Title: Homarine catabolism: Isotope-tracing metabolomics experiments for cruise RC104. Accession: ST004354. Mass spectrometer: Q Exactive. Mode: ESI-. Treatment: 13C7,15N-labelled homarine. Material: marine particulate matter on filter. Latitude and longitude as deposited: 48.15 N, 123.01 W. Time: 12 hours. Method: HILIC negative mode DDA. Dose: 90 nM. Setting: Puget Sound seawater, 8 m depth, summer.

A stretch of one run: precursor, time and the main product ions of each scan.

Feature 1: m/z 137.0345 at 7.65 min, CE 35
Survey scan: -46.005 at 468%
-----
- 137.0346 (100);
- 109.0846 (30);
- 108.0205 (50);
- 93.0334 (45);
- 72.0304 (27);
- 65.9972 (41);
- 54.0264 (24)
-----

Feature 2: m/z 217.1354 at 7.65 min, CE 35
-----
- 150.9583 (100);
- 145.0116 (63);
- 134.9806 (46);
- 118.1019 (45);
- 78.9797 (49);
- 69.0750 (46);
- 61.9871 (73);
- 55.0130 (41)
-----

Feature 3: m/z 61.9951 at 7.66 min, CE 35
-----
- 61.9951 (17);
- 61.9871 (100)
-----

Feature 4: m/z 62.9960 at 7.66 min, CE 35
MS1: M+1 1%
-----
- 62.9961 (100)
-----

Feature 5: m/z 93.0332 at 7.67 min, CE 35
-----
- 93.0333 (100);
- 74.9895 (2);
- 73.0103 (5);
- 72.9253 (1);
- 72.0335 (1);
- 65.9973 (2);
- 65.0384 (2);
- 65.0132 (3);
- 53.0486 (1);
- 52.9646 (1)
-----

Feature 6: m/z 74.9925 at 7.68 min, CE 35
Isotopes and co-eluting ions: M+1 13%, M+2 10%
-----
- 74.9926 (100);
- 59.9660 (1)
-----

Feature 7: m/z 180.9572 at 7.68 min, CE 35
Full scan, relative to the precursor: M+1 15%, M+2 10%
-----
- 180.9573 (5);
- 158.9752 (14);
- 140.9646 (48);
- 95.9749 (2);
- 80.9156 (2);
- 78.9579 (1);
- 75.9933 (1);
- 74.9926 (100);
- 61.9871 (2)
-----

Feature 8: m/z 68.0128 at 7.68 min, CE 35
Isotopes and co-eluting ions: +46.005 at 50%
-----
- 68.0129 (100);
- 65.9973 (2);
- 64.6229 (1);
- 61.0085 (1);
- 57.8588 (1);
- 50.0024 (39)
-----

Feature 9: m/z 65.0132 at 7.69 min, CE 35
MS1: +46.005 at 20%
-----
- 65.0133 (100);
- 64.9785 (2);
- 64.9690 (3);
- 64.0055 (2);
- 63.9612 (1)
-----

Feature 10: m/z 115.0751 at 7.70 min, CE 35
-----
- 115.0753 (100);
- 97.0282 (5);
- 78.9039 (3);
- 74.9925 (14);
- 73.0395 (9);
- 71.0490 (9);
- 71.0126 (6);
- 59.0125 (4);
- 55.9323 (3)
-----

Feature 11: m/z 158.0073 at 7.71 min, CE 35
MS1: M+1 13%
-----
- 158.0074 (100);
- 134.9810 (4);
- 134.9722 (2);
- 132.9833 (2);
- 131.0352 (2);
- 94.0559 (2);
- 92.0493 (59);
- 90.9700 (2);
- 85.0282 (3);
- 81.9757 (5);
- 80.9679 (5);
- 78.9176 (6);
- 75.9934 (3);
- 74.9925 (3)
-----

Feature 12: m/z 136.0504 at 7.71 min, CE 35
-----
- 136.0507 (100);
- 126.1606 (40);
- 106.9049 (44);
- 92.0239 (47);
- 91.0110 (49);
- 79.0721 (43);
- 79.0474 (45);
- 77.9643 (48);
- 76.9168 (44);
- 65.9973 (50);
- 65.0132 (41);
- 64.9691 (44);
- 61.9871 (58);
- 56.9033 (45)
-----

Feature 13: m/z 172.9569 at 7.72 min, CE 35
-----
- 172.9572 (36);
- 155.9460 (2);
- 154.9464 (100);
- 146.0350 (3);
- 132.9832 (35);
- 132.0557 (7);
- 119.0241 (3);
- 94.9794 (2);
- 91.0289 (2);
- 90.9702 (7);
- 76.9688 (3);
- 74.9926 (19);
- 67.0289 (2);
- 65.0132 (2)
-----

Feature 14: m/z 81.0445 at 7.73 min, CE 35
-----
- 81.0446 (100);
- 70.9470 (1);
- 65.0133 (19);
- 64.0181 (5);
- 51.0619 (1)
-----

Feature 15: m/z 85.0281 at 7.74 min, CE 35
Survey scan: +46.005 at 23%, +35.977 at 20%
-----
- 85.0282 (100);
- 78.9999 (9);
- 68.9551 (30);
- 58.0787 (8);
- 57.0336 (9)
-----

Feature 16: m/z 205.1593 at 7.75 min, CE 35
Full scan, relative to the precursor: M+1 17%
-----
- 205.1592 (100);
- 189.1277 (1);
- 166.0536 (5);
- 164.9704 (2);
- 161.0601 (1);
- 125.8985 (1);
- 123.9012 (1);
- 119.0490 (1);
- 79.9561 (1);
- 61.9871 (1);
- 59.9841 (1);
- 56.9946 (3)
-----

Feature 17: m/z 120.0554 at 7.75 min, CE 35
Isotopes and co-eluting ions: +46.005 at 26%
-----
- 120.0556 (100);
- 117.0311 (2);
- 105.0320 (3);
- 103.9193 (2);
- 98.9488 (2);
- 93.0546 (2);
- 79.0289 (4);
- 61.9871 (13);
- 54.0528 (2)
-----

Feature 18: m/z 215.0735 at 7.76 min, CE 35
-----
- 215.0736 (100);
- 174.9404 (2);
- 159.0111 (2);
- 149.1156 (13);
- 148.9610 (6);
- 147.1000 (8);
- 144.0081 (5);
- 143.9997 (5);
- 142.9964 (4);
- 138.0384 (3);
- 93.0527 (4);
- 92.0494 (2);
- 66.9649 (22);
- 65.9570 (11)
-----

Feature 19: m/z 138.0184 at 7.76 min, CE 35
-----
- 138.0186 (100);
- 109.0049 (6);
- 108.0205 (25);
- 103.9188 (8);
- 96.0556 (7);
- 78.9900 (5);
- 63.9065 (4)
-----

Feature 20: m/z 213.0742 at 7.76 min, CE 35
-----
- 213.0780 (100);
- 157.0151 (2);
- 156.0116 (2);
- 149.1155 (12);
- 147.0998 (8);
- 142.0041 (5);
- 141.0005 (3);
- 137.0462 (2);
- 136.0428 (2);
- 93.0527 (3);
- 92.0493 (3);
- 65.9684 (2);
- 64.9690 (21);
- 63.9612 (10)
-----

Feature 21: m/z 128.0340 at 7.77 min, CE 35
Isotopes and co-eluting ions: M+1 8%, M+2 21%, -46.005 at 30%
-----
- 128.0342 (100);
- 96.9762 (2);
- 82.0285 (2);
- 79.9560 (5);
- 76.0891 (2);
- 50.9958 (2)
-----

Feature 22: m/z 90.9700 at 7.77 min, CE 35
-----
- 90.9701 (100);
- 75.9609 (3);
- 74.9895 (20);
- 64.0180 (4);
- 64.0056 (1);
- 59.9660 (3);
- 50.0024 (13)
-----

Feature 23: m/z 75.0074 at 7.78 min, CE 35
-----
- 59.9661 (100)
-----

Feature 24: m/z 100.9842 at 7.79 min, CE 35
-----
- 74.9926 (100);
- 60.9918 (18);
- 58.0287 (23);
- 56.9946 (54)
-----

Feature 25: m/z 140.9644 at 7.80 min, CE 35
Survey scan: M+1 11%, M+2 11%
-----
- 140.9645 (1);
- 122.9235 (1);
- 120.8405 (1);
- 107.9743 (1);
- 96.9589 (2);
- 93.1253 (1);
- 93.1212 (1);
- 93.0331 (2);
- 75.9932 (2);
- 74.9926 (100);
- 63.9612 (7)
-----

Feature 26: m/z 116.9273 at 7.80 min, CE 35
-----
- 116.9274 (100);
- 101.1334 (1);
- 99.9246 (20);
- 90.9702 (1);
- 90.0085 (4);
- 73.0283 (2);
- 60.9919 (1)
-----

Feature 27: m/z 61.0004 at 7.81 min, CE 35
-----
- 60.9919 (100)
-----

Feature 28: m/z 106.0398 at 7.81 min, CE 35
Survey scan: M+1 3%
-----
- 106.0398 (100);
- 103.9190 (1);
- 79.0289 (1);
- 65.0133 (15);
- 64.0180 (12);
- 59.9953 (7)
-----

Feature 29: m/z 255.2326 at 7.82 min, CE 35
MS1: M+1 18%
-----
- 255.2328 (100);
- 219.1035 (1)
-----

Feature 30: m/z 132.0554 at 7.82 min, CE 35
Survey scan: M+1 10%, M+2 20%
-----
- 132.0556 (83);
- 114.9179 (5);
- 105.0446 (35);
- 92.9999 (6);
- 91.0289 (100);
- 90.0337 (5);
- 81.0445 (17);
- 77.0132 (11);
- 70.1032 (4);
- 69.0485 (4);
- 67.0289 (56);
- 65.0133 (9);
- 64.0179 (12)
-----

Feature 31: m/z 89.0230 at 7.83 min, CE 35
-----
- 89.0232 (100);
- 72.9944 (2);
- 59.0126 (3)
-----

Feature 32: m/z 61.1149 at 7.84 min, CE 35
-----
- 60.9919 (100)
-----

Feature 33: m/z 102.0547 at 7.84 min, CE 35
-----
- 102.0548 (100);
- 96.0745 (4);
- 75.9933 (5);
- 74.9925 (13);
- 73.0282 (68);
- 66.0580 (4);
- 61.9871 (23)
-----

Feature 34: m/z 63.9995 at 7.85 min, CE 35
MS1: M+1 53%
-----
- 63.9994 (13);
- 63.9914 (100);
- 63.9612 (2)
-----

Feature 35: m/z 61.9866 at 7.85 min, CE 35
-----
- 61.9951 (16);
- 61.9871 (100)
-----

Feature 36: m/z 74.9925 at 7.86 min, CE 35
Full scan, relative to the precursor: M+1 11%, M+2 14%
-----
- 74.9926 (100);
- 59.9661 (1)
-----

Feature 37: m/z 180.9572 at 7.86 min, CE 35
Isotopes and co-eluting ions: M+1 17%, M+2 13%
-----
- 180.9572 (4);
- 168.9482 (3);
- 158.9752 (15);
- 157.9098 (1);
- 157.0739 (1);
- 140.9645 (47);
- 122.9365 (1);
- 95.9748 (1);
- 80.9156 (3);
- 78.9578 (2);
- 75.9933 (2);
- 74.9925 (100);
- 68.9526 (1);
- 61.9872 (1)
-----

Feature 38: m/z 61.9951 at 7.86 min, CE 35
-----
- 61.9951 (15);
- 61.9871 (100)
-----

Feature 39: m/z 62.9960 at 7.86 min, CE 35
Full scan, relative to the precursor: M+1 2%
-----
- 62.9961 (100)
-----

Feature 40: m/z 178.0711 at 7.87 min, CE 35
-----
- 151.0504 (11);
- 123.1042 (13);
- 119.0238 (11);
- 108.8531 (11);
- 82.0398 (16);
- 81.0445 (13);
- 80.9155 (44);
- 79.9559 (25);
- 78.9175 (40);
- 75.8885 (9);
- 61.9871 (100);
- 60.9919 (88)
-----

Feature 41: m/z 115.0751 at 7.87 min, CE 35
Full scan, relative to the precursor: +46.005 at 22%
-----
- 115.0753 (100);
- 74.9925 (18);
- 73.0395 (12);
- 71.0489 (11);
- 71.0126 (7);
- 60.9177 (5);
- 50.9440 (5)
-----

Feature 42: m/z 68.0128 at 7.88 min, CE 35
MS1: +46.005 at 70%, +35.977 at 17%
-----
- 68.0130 (100);
- 65.9973 (3);
- 55.4903 (1);
- 50.7344 (1);
- 50.0024 (42)
-----

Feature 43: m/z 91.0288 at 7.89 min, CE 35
-----
- 91.0289 (100);
- 75.9610 (5);
- 74.9895 (44);
- 65.0133 (2);
- 64.0181 (6);
- 59.9661 (5);
- 59.0126 (3);
- 50.0024 (23)
-----

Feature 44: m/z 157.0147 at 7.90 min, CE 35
-----
- 157.0152 (100);
- 134.9722 (2);
- 133.9841 (5);
- 130.0399 (11);
- 115.0291 (3);
- 93.0527 (58);
- 92.0494 (14);
- 91.0291 (2);
- 90.9701 (62);
- 89.0134 (2);
- 79.9799 (5);
- 78.9721 (5);
- 74.9926 (23);
- 65.0133 (4)
-----

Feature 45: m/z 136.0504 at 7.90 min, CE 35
-----
- 136.0507 (100);
- 109.9848 (37);
- 95.0238 (43);
- 78.8826 (45);
- 77.9642 (47);
- 63.9612 (42);
- 53.9418 (35)
-----

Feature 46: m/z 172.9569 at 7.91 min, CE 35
-----
- 172.9572 (34);
- 155.9460 (2);
- 154.9465 (100);
- 146.0354 (2);
- 132.9833 (38);
- 132.0559 (3);
- 111.0803 (1);
- 106.0401 (1);
- 98.9546 (2);
- 94.9795 (2);
- 90.9701 (7);
- 76.9688 (3);
- 74.9926 (18);
- 65.0133 (1)
-----

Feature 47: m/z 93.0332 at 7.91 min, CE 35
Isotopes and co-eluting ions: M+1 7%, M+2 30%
-----
- 93.0333 (100);
- 74.9894 (2);
- 73.0102 (5);
- 66.0166 (1);
- 65.0384 (1);
- 65.0133 (3);
- 63.0816 (1);
- 55.0772 (1)
-----

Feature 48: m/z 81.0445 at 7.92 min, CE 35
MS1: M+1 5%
-----
- 81.0446 (100);
- 65.0133 (18);
- 64.0180 (6)
-----

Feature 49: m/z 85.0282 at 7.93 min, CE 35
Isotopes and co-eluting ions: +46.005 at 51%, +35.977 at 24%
-----
- 85.0283 (100);
- 72.0902 (10);
- 69.0655 (7);
- 68.9550 (17)
-----

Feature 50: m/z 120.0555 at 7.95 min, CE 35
-----
- 120.0556 (100);
- 78.9828 (3);
- 67.0867 (3);
- 61.9872 (19)
-----

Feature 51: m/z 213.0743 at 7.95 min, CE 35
-----
- 213.0779 (100);
- 157.0151 (2);
- 156.0114 (2);
- 149.1154 (12);
- 147.0998 (7);
- 142.0041 (5);
- 141.0005 (4);
- 137.0465 (1);
- 136.0427 (3);
- 93.0527 (4);
- 92.0493 (3);
- 65.9684 (2);
- 64.9690 (20);
- 63.9612 (10)
-----

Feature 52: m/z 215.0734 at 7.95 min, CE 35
-----
- 215.0736 (100);
- 159.0106 (2);
- 149.1155 (14);
- 148.9609 (6);
- 147.0998 (8);
- 144.0079 (5);
- 143.9998 (4);
- 142.9963 (3);
- 139.0419 (3);
- 138.0387 (3);
- 93.0527 (4);
- 92.0493 (3);
- 66.9648 (22);
- 65.9570 (11)
-----

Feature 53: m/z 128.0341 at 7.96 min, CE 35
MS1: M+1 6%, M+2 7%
-----
- 128.0342 (100);
- 82.0286 (2);
- 79.9560 (3);
- 75.9901 (1);
- 75.9211 (1);
- 63.9555 (1)
-----

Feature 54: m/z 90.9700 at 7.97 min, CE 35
-----
- 90.9701 (100);
- 78.9706 (1);
- 78.9298 (1);
- 75.9610 (4);
- 74.9895 (22);
- 65.0134 (1);
- 64.0180 (3);
- 59.9660 (3);
- 59.0127 (2);
- 53.0107 (1);
- 50.0024 (12)
-----

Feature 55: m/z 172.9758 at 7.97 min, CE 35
-----
- 172.9760 (39);
- 154.9464 (100);
- 146.0348 (2);
- 133.9842 (2);
- 132.9832 (41);
- 132.0557 (6);
- 127.1117 (2);
- 98.9545 (2);
- 94.9794 (2);
- 91.0291 (2);
- 90.9701 (7);
- 76.9688 (2);
- 74.9926 (20);
- 67.0289 (2)
-----

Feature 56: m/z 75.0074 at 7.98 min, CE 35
-----
- 59.9661 (100)
-----

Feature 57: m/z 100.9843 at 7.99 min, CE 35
-----
- 81.9823 (14);
- 74.9925 (100);
- 60.9920 (44);
- 58.0286 (25);
- 56.9945 (66)
-----

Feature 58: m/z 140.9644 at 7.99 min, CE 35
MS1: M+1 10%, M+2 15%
-----
- 140.9646 (2);
- 135.9431 (1);
- 93.0334 (1);
- 75.9932 (1);
- 74.9925 (100);
- 71.9776 (1);
- 64.9238 (1);
- 63.9611 (7)
-----

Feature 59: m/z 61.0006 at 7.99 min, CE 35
-----
- 60.9918 (100)
-----

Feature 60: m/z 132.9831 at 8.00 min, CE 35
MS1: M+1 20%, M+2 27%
-----
- 132.9832 (100);
- 106.0397 (2);
- 103.9642 (1);
- 93.0001 (15);
- 91.0288 (3);
- 78.9977 (1);
- 74.9926 (7);
- 74.9895 (4);
- 65.0133 (4);
- 58.9989 (1)
-----
